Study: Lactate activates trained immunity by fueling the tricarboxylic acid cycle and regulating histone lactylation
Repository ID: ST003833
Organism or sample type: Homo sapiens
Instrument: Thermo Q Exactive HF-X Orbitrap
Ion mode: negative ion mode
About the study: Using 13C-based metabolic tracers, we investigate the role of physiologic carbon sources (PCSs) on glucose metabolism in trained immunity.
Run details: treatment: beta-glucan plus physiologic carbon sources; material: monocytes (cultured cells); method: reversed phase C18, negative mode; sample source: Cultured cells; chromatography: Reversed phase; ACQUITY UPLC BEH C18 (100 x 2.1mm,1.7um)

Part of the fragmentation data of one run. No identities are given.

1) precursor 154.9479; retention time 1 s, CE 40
m/z	55.609	58.594	63.800	66.708	82.727	107.240	108.999	111.020	154.948
Abundance	2	2	2	2	2	2	2	4	100

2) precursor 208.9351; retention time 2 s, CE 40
m/z	108.043	136.973	154.948	172.959	205.172
Abundance	63	70	100	86	67

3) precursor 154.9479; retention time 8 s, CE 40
m/z	55.899	111.020	149.063	154.948
Abundance	2	3	2	100

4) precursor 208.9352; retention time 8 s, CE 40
m/z	58.440	70.486	87.110	87.900	93.241	101.777	110.761	143.609	180.967
Abundance	69	71	83	91	90	72	100	83	99

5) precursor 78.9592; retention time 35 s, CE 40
m/z	62.964	78.959
Abundance	1	100

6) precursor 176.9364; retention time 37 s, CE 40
m/z	78.959	158.926	176.937
Abundance	100	22	16

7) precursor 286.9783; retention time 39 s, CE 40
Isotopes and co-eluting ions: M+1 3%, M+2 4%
m/z	79.958	124.008
Abundance	13	100

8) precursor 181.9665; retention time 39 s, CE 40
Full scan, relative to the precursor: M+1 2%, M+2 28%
m/z	79.958	124.008
Abundance	12	100

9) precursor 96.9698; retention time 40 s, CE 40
m/z	78.959	96.970
Abundance	100	15

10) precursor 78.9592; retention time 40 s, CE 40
m/z	62.964	78.959
Abundance	1	100

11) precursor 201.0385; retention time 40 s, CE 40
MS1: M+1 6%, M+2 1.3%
m/z	89.025	201.039
Abundance	100	3

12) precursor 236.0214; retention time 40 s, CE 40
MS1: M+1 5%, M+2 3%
m/z	79.958	89.025	124.008	236.021
Abundance	9	3	100	2
